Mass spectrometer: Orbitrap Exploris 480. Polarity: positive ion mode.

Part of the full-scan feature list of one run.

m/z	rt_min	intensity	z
504.377	0.80	1.5e5	-
534.459	0.80	1.3e5	-
529.349	0.80	1.0e5	-
519.404	0.81	4.2e6	-
546.459	0.81	3.9e6	-
533.885	0.81	2.3e6	1
541.388	0.81	1.8e6	-
519.440	0.81	1.4e6	-
533.920	0.81	4.0e5	1
527.372	0.81	3.5e5	-
547.432	0.81	3.3e5	-
521.413	0.81	3.2e5	-
519.869	0.81	3.0e5	-
515.373	0.81	2.7e5	-
503.332	0.81	2.2e5	-
511.399	0.81	1.4e5	-
535.918	0.82	6.0e5	1
516.413	0.82	1.8e5	-
504.249	0.82	1.6e5	-
521.385	0.82	1.5e5	-
539.919	0.82	1.3e5	-
537.916	0.83	2.3e6	-
521.510	0.83	1.6e5	-
505.352	0.83	1.2e5	-
508.581	0.83	1.2e5	-
532.890	0.83	1.1e5	-
545.420	0.84	2.0e6	-
543.440	0.84	1.8e6	-
525.479	0.84	1.5e6	-
542.392	0.84	7.2e5	-
512.504	0.84	4.3e5	-
510.459	0.84	3.9e5	-
503.409	0.84	2.8e5	-
530.375	0.84	2.3e5	-
540.338	0.84	2.1e5	-
524.865	0.84	2.0e5	-
528.917	0.84	1.7e5	-
509.383	0.84	1.7e5	-
509.921	0.84	1.7e5	-
531.484	0.84	1.6e5	-
539.372	0.84	1.5e5	-
501.357	0.84	1.1e5	-
523.472	0.86	2.0e7	-
517.425	0.86	2.2e6	-
533.420	0.86	1.1e6	-
517.388	0.86	1.1e6	1
536.475	0.86	6.5e5	-
503.247	0.86	5.9e5	-
547.401	0.86	3.2e5	-
505.425	0.86	2.6e5	-
507.365	0.86	2.4e5	-
513.356	0.86	1.9e5	-
527.300	0.86	1.9e5	-
527.409	0.86	1.5e5	-
521.942	0.86	1.0e5	-
560.301	0.89	7.9e5	-
553.335	0.90	3.0e6	1
595.520	0.90	2.5e5	-
560.520	0.91	1.6e6	-
562.868	0.91	4.9e5	-
583.434	0.91	2.3e5	-
572.344	0.93	8.2e5	-
593.545	0.93	5.2e5	-
564.468	0.93	4.5e5	-
590.521	0.94	8.3e5	-
593.505	0.94	7.9e5	-
567.889	0.94	2.3e5	-
591.886	0.95	3.2e5	-
569.904	0.95	2.5e5	-
586.436	0.96	1.2e6	-
577.568	0.96	6.2e5	-
567.572	0.96	4.4e5	-
564.536	0.96	2.4e5	-
589.518	0.97	2.1e6	-
588.470	0.97	2.1e6	-
561.487	0.97	1.6e6	-
585.485	0.97	1.3e6	-
563.466	0.97	1.1e6	-
567.440	0.97	7.7e5	1
561.523	0.97	6.1e5	-
551.328	0.99	3.6e7	-
597.487	0.99	1.1e7	-
592.499	0.99	3.4e6	-
593.597	0.99	1.6e6	1
586.539	0.99	1.4e6	-
559.436	0.99	1.4e6	1
551.894	0.99	9.0e5	-
559.295	0.99	7.5e5	-
577.457	0.99	6.5e5	-
557.456	0.99	4.8e5	-
565.482	0.99	3.4e5	-
559.473	1.00	1.6e6	-
570.459	1.00	1.2e6	-
583.470	1.00	2.8e5	-
553.510	1.01	5.8e6	-
591.533	1.01	3.1e6	-
585.451	1.01	1.8e6	-
563.538	1.01	4.8e5	-
577.442	1.01	4.6e5	-
567.525	1.01	3.5e5	-
607.492	1.05	4.1e5	1
600.606	1.05	1.8e5	-
637.632	1.05	1.4e5	-
642.566	1.06	8.5e5	-
616.534	1.06	2.0e5	-
631.563	1.07	1.2e6	-
617.445	1.07	4.3e5	1
624.628	1.07	4.3e5	-
607.326	1.07	3.8e5	-
614.622	1.07	3.1e5	-
634.541	1.07	2.6e5	-
616.449	1.07	2.3e5	-
644.597	1.07	1.7e5	-
643.493	1.07	1.7e5	-
615.888	1.07	1.5e5	-
632.633	1.08	2.2e6	-
608.525	1.08	1.1e6	-
641.511	1.08	7.1e5	-
636.556	1.08	3.4e5	-
605.866	1.08	2.8e5	-
641.549	1.08	2.5e5	-
639.530	1.08	2.2e5	-
608.470	1.08	1.9e5	-
642.620	1.08	1.8e5	-
619.563	1.09	3.0e5	1
635.516	1.09	2.4e5	-
606.615	1.09	1.8e5	-
629.355	1.09	1.5e5	-
648.628	1.10	3.5e5	-
642.444	1.10	2.8e5	-
639.573	1.10	2.3e5	-
630.511	1.10	1.8e5	-
638.604	1.10	1.4e5	-
641.587	1.12	7.1e5	-
638.652	1.12	3.2e5	-
607.428	1.12	2.4e5	-
640.410	1.12	1.3e5	-
635.456	1.13	8.4e5	-
643.455	1.13	4.1e5	-
648.495	1.13	3.0e5	-
647.483	1.13	2.1e5	-
622.542	1.13	1.9e5	-
620.917	1.13	1.5e5	-
645.539	1.14	1.8e6	-
604.465	1.14	9.4e5	-
634.513	1.14	7.8e5	-
643.568	1.14	4.6e5	-
605.603	1.14	4.4e5	1
609.527	1.14	4.2e5	-
642.516	1.14	3.0e5	-
647.518	1.14	2.5e5	-
623.619	1.14	2.1e5	-
649.331	1.14	1.8e5	-
619.524	1.15	3.6e6	1
625.446	1.15	1.3e6	-
626.521	1.15	1.3e6	-
645.470	1.15	6.5e5	-
631.526	1.15	4.4e5	1
607.441	1.15	3.8e5	-
624.556	1.15	3.0e5	-
606.512	1.15	1.8e5	-
621.488	1.16	1.0e6	-
633.580	1.16	9.0e5	1
623.430	1.16	7.5e5	-
607.470	1.16	5.1e5	-
631.619	1.16	5.0e5	-
606.325	1.16	2.2e5	-
620.627	1.16	1.8e5	-
639.656	1.16	1.3e5	-
600.506	1.18	2.1e7	-
604.537	1.18	1.9e7	-
627.461	1.18	2.0e6	-
601.450	1.18	1.9e6	-
619.455	1.18	1.4e6	-
639.349	1.18	4.1e5	-
625.631	1.18	2.2e5	-
615.625	1.18	1.6e5	-
609.486	1.18	1.4e5	-
638.529	1.18	1.1e5	-
626.572	1.19	4.6e5	-
613.517	1.19	4.3e5	-
611.500	1.19	2.4e5	-
614.531	1.19	2.0e5	-
644.459	1.19	1.8e5	-
607.338	1.19	1.8e5	-
659.522	1.24	1.0e6	-
677.525	1.24	4.8e5	-
663.515	1.25	5.5e5	-
664.382	1.26	6.7e5	-
675.598	1.26	2.4e5	-
671.487	1.26	2.0e5	-
652.543	1.26	1.8e5	-
690.540	1.27	7.8e5	-
664.396	1.27	4.6e5	-
697.528	1.27	3.1e5	-
668.493	1.28	2.8e5	-
656.495	1.28	2.4e5	-
659.594	1.28	2.2e5	-
697.519	1.28	2.1e5	-
666.461	1.29	3.3e6	-
683.599	1.29	1.0e6	-
688.446	1.29	7.4e5	-
664.572	1.29	2.6e5	-
682.874	1.29	2.5e5	-
696.500	1.29	2.5e5	-
652.466	1.29	2.5e5	-
694.564	1.31	1.0e6	1
662.540	1.31	9.7e5	1
680.582	1.31	3.3e5	1
673.539	1.31	3.0e5	-
669.555	1.31	2.8e5	-
668.583	1.31	2.6e5	-
686.617	1.31	2.4e5	-
663.391	1.32	9.1e5	-
684.201	1.32	8.1e5	1
666.488	1.32	7.5e5	-
691.544	1.32	6.9e5	-
683.269	1.32	4.0e5	-
678.477	1.33	1.2e6	-
676.525	1.33	1.2e6	-
663.528	1.33	1.0e6	-
663.570	1.33	6.0e5	-
655.567	1.33	5.7e5	-
660.525	1.33	4.9e5	-
698.607	1.33	4.6e5	-
672.626	1.33	3.3e5	-
683.433	1.33	3.2e5	-
653.474	1.33	2.9e5	-
654.613	1.33	1.9e5	-
653.285	1.33	1.5e5	-
675.543	1.34	3.5e6	-
666.617	1.34	2.7e6	-
695.494	1.34	7.9e5	-
670.598	1.34	4.8e5	-
652.600	1.34	4.6e5	-
686.869	1.34	3.4e5	-
653.549	1.34	2.9e5	-
655.381	1.34	2.9e5	-
685.434	1.35	3.3e7	1
692.557	1.35	8.8e6	-
671.573	1.35	5.3e6	-
687.568	1.35	4.6e6	-
690.569	1.35	2.1e6	1
697.477	1.35	1.4e6	1
657.584	1.35	1.4e6	-
683.496	1.35	1.4e6	-
673.582	1.35	7.8e5	1
657.506	1.35	6.7e5	1
664.517	1.35	4.5e5	-
686.201	1.35	4.0e5	-
661.611	1.35	2.3e5	-
705.585	1.39	1.3e7	-
706.576	1.39	5.3e6	-
749.587	1.39	2.4e6	-
723.507	1.39	7.0e5	-
747.288	1.40	4.9e6	1
706.536	1.40	4.9e6	1
720.555	1.40	2.0e6	-
734.096	1.40	1.3e6	-
741.600	1.40	1.1e6	-
730.571	1.40	1.0e6	-
703.413	1.40	7.2e5	-
738.577	1.40	5.3e5	-
727.459	1.40	3.6e5	-
718.572	1.41	2.5e7	-
742.572	1.41	1.1e7	-
749.545	1.41	4.8e6	-
734.601	1.41	2.7e6	-
742.449	1.41	2.0e6	1
712.645	1.41	1.4e6	-
714.540	1.41	1.2e6	-
740.675	1.41	1.2e6	1
747.494	1.41	5.0e5	-
743.487	1.41	3.4e5	-
701.408	1.43	4.1e6	-
726.558	1.43	3.5e6	1
710.628	1.43	1.7e6	1
745.626	1.43	1.4e6	-
702.544	1.43	1.3e6	-
728.517	1.43	8.1e5	-
727.514	1.43	6.4e5	-
708.579	1.43	4.7e5	-
709.510	1.43	3.9e5	-
737.645	1.43	3.3e5	-
740.555	1.44	2.7e6	1
733.557	1.44	1.5e6	-
721.506	1.44	1.2e6	-
707.495	1.44	5.8e5	-
729.596	1.45	6.8e5	-
729.559	1.45	5.5e5	-
725.508	1.46	6.0e6	-
708.543	1.46	6.1e5	-
716.589	1.46	5.0e5	-
732.552	1.47	3.1e6	-
723.597	1.47	1.4e6	1
748.113	1.47	8.2e5	-
711.541	1.47	7.0e5	-
724.401	1.47	5.0e5	-
713.568	1.48	7.6e5	1
710.513	1.48	3.6e5	-
731.605	1.50	1.8e7	-
746.285	1.50	1.6e7	-
743.576	1.50	5.8e6	-
745.591	1.50	5.8e6	-
743.615	1.50	1.3e6	-
739.585	1.50	1.0e6	-
735.099	1.50	5.0e5	-
703.574	1.51	8.4e7	-
749.507	1.51	2.2e6	-
733.620	1.51	1.8e6	-
721.472	1.51	1.2e6	-
708.614	1.51	9.1e5	1
700.525	1.51	5.4e5	-
727.779	1.51	4.3e5	-
722.553	1.51	3.4e5	-
729.523	1.51	3.2e5	-
784.582	1.54	5.9e7	-
761.587	1.54	1.6e7	-
776.615	1.54	1.2e7	1
759.636	1.54	8.4e6	-
770.603	1.54	5.6e6	-
799.676	1.54	3.7e6	-
773.589	1.54	2.8e6	-
753.590	1.54	2.4e6	1
780.620	1.54	8.4e5	-
775.638	1.54	8.3e5	-
765.575	1.56	1.1e7	-
789.676	1.56	3.1e6	-
771.514	1.57	1.2e7	-
762.692	1.57	2.1e6	-
794.599	1.57	1.1e6	-
796.611	1.57	1.1e6	-
750.588	1.57	9.3e5	-
768.585	1.58	4.2e6	1
796.650	1.58	2.4e6	-
767.616	1.58	1.6e6	-
781.626	1.58	1.6e6	-
754.448	1.58	8.1e5	-
795.513	1.58	6.2e5	-
791.633	1.59	9.1e6	-
765.610	1.59	7.9e6	-
790.689	1.59	5.2e6	1
797.624	1.59	2.0e6	-
788.610	1.60	4.5e7	-
780.550	1.60	1.1e7	1
773.522	1.60	1.6e6	-
750.509	1.60	1.2e6	-
787.667	1.62	1.2e7	-
793.496	1.62	1.6e6	-
762.127	1.62	1.3e6	-
769.498	1.62	1.2e6	-
772.654	1.62	1.2e6	-
754.536	1.62	7.3e5	-
758.568	1.63	7.7e7	-
764.607	1.63	4.2e7	-
794.722	1.63	6.9e6	-
792.705	1.63	3.7e6	1
791.343	1.63	3.1e6	-
792.636	1.63	2.9e6	1
769.631	1.63	1.4e6	-
777.325	1.63	1.1e6	-
775.367	1.63	9.8e5	-
774.223	1.63	9.8e5	-
776.145	1.63	9.8e5	-
760.302	1.63	8.4e5	-
783.571	1.64	5.0e6	-
760.638	1.64	3.8e6	-
762.508	1.64	1.9e6	-
768.267	1.64	1.7e6	-
796.298	1.65	1.2e7	-
798.595	1.65	1.3e6	-
766.614	1.65	1.0e6	-
760.111	1.65	8.3e5	-
756.550	1.66	1.4e7	-
768.706	1.66	2.6e6	-
771.646	1.66	2.5e6	-
795.605	1.66	2.2e6	-
786.649	1.66	1.7e6	-
774.632	1.66	1.2e6	-
766.530	1.66	9.8e5	-
792.588	1.66	9.5e5	-
774.597	1.67	2.1e6	1
770.565	1.67	1.6e6	-
788.671	1.69	8.0e6	-
772.517	1.69	5.3e6	-
797.666	1.69	3.8e6	1
771.607	1.69	3.1e6	-
767.578	1.69	2.1e6	-
814.687	1.72	1.8e7	-
821.663	1.72	8.8e6	-
835.757	1.72	1.9e6	-
816.646	1.72	1.6e6	-
822.753	1.73	2.9e7	-
801.687	1.73	1.2e7	-
836.671	1.73	1.7e6	-
829.678	1.73	7.3e5	1
812.720	1.73	5.6e5	-
815.513	1.73	5.5e5	-
810.705	1.73	4.9e5	-
827.709	1.75	2.8e7	1
